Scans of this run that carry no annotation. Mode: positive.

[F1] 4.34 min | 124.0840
(84.9603, 5.0)
(124.0871, 100.0)

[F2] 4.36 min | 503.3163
(181.0378, 9.0)
(203.0828, 12.2)
(229.0216, 14.4)
(345.1702, 9.3)
(352.0233, 9.3)
(388.0559, 10.3)
(390.9344, 9.0)
(406.9925, 12.8)
(446.2405, 10.9)
(503.3177, 100.0)

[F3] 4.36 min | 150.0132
(78.0943, 35.6)
(95.0486, 17.8)
(99.0034, 23.3)
(105.0288, 100.0)
(125.0937, 24.4)
(150.0121, 30.0)

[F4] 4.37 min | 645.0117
(182.1251, 54.1)
(208.0275, 54.1)
(367.9135, 70.5)
(431.7420, 45.9)
(492.4196, 45.9)
(509.0479, 63.9)
(585.4528, 63.9)
(622.0320, 100.0)
(623.0402, 50.8)
(645.0169, 85.3)

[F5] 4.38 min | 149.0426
(105.0337, 100.0)
(106.0354, 21.8)
(130.0877, 18.6)
(134.9835, 25.0)
(137.0401, 20.2)

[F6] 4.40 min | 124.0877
(95.0897, 8.1)
(109.0267, 6.6)
(124.0867, 100.0)

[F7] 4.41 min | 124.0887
(84.0460, 13.5)
(99.9519, 10.7)
(124.0869, 100.0)

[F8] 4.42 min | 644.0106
(245.9395, 7.3)
(250.9073, 7.3)
(302.9309, 8.0)
(332.1736, 7.8)
(342.9555, 7.0)
(379.8503, 10.9)
(497.0855, 8.0)
(560.4738, 7.0)
(595.9972, 10.1)
(644.0114, 100.0)

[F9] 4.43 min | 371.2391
(123.0463, 6.5)
(229.9234, 6.7)
(247.9320, 13.1)
(339.7159, 7.5)
(348.0071, 18.2)
(349.0086, 14.3)
(356.0504, 7.1)
(358.0041, 8.7)
(360.0149, 10.1)
(371.2378, 100.0)

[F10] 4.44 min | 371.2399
(120.9766, 15.3)
(138.9477, 20.5)
(149.0531, 15.8)
(215.0250, 20.5)
(229.9204, 23.2)
(252.9335, 18.9)
(254.0891, 21.6)
(268.2518, 20.0)
(369.3439, 26.8)
(371.2411, 100.0)

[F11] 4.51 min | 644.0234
(147.9945, 74.4)
(157.0209, 65.1)
(240.0943, 65.1)
(282.0447, 60.5)
(329.1149, 100.0)
(352.9463, 65.1)
(532.8416, 67.4)
(594.9620, 62.8)
(611.6650, 65.1)
(640.9963, 67.4)

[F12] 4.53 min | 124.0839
(84.9640, 3.4)
(90.9466, 4.5)
(107.0585, 7.9)
(116.9988, 5.5)
(124.0866, 100.0)

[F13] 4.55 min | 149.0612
(98.9963, 2.1)
(105.0375, 14.8)
(105.0694, 3.4)
(106.0370, 3.7)
(124.9864, 2.8)
(130.0859, 3.0)
(149.0592, 100.0)

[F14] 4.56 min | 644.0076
(166.0103, 9.6)
(166.9996, 9.6)
(207.0113, 17.2)
(303.0046, 10.6)
(329.1495, 11.9)
(492.7868, 9.9)
(560.4085, 9.9)
(576.6462, 11.9)
(641.3234, 11.6)
(644.0072, 100.0)

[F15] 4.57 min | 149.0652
(95.0528, 10.4)
(105.0024, 8.4)
(105.0327, 100.0)
(106.0604, 8.0)
(122.0360, 15.5)
(122.0771, 10.4)
(125.0793, 13.2)
(128.0217, 7.6)

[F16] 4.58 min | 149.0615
(105.0346, 27.9)
(143.0551, 7.3)
(149.0596, 100.0)

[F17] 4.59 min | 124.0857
(83.0597, 9.7)
(84.9567, 7.9)
(102.9732, 5.3)
(107.0599, 4.9)
(110.0179, 8.5)
(124.0867, 100.0)

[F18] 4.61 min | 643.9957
(169.0183, 57.4)
(298.9859, 57.4)
(327.1805, 51.9)
(337.0945, 72.2)
(423.0180, 55.6)
(506.0110, 61.1)
(520.9713, 55.6)
(621.1207, 61.1)
(623.2365, 55.6)
(641.0029, 100.0)

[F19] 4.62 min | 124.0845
(84.9595, 5.5)
(102.9710, 5.8)
(124.0860, 100.0)

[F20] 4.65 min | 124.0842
(84.9581, 5.3)
(108.9530, 7.8)
(124.0869, 100.0)

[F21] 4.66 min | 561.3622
(337.1207, 8.1)
(344.9087, 9.6)
(424.4640, 8.7)
(457.2958, 9.6)
(458.0498, 7.8)
(469.5726, 8.1)
(515.3072, 8.4)
(555.5708, 10.8)
(558.4365, 8.4)
(561.3651, 100.0)

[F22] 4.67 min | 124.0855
(83.0647, 5.7)
(124.0869, 100.0)

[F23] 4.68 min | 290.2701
(123.0791, 39.5)
(181.1841, 42.1)
(203.0302, 40.8)
(205.0021, 36.8)
(219.0872, 43.4)
(228.1417, 39.5)
(242.2461, 100.0)
(243.2488, 72.3)
(246.8946, 68.4)
(248.9008, 46.0)

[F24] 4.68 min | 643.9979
(109.0979, 65.1)
(160.0957, 62.8)
(252.9869, 83.7)
(337.1159, 100.0)
(338.1057, 93.0)
(452.9105, 60.5)
(478.0133, 79.1)
(527.2050, 62.8)
(589.0267, 97.6)
(600.0562, 93.0)

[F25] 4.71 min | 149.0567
(87.0164, 3.0)
(105.0331, 27.1)
(106.0377, 3.7)
(117.0312, 5.0)
(119.0213, 3.7)
(121.0373, 2.9)
(130.0811, 2.3)
(149.0599, 100.0)

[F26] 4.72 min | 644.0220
(192.9030, 31.6)
(266.0971, 31.6)
(392.6905, 38.0)
(411.9834, 35.4)
(490.7421, 100.0)
(496.0923, 35.4)
(514.3765, 32.9)
(518.0048, 32.9)
(602.0385, 53.1)
(641.3362, 34.2)

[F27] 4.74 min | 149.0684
(86.0578, 19.3)
(105.0327, 100.0)
(105.0696, 25.7)
(106.0420, 19.3)
(107.9280, 12.9)
(132.0022, 15.0)
(138.0458, 19.3)

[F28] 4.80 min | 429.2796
(153.0307, 9.5)
(210.0203, 9.2)
(255.1017, 8.0)
(277.8486, 11.2)
(314.3832, 10.1)
(325.0044, 8.0)
(387.2263, 13.2)
(409.4809, 9.5)
(427.2343, 8.6)
(429.2846, 100.0)

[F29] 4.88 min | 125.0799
(83.0600, 34.6)
(84.9595, 100.0)
(85.0372, 14.2)
(108.9318, 22.1)
(109.0273, 15.0)
(109.9543, 26.0)
(113.0254, 23.6)
(116.9735, 18.9)
(120.9811, 47.3)
(121.0318, 28.4)

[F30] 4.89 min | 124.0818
(83.0595, 69.0)
(98.9978, 80.9)
(121.0265, 42.9)
(122.0066, 100.0)

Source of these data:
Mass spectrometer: impact
This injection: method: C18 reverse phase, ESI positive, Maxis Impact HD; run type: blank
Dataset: Malawi Legume Study
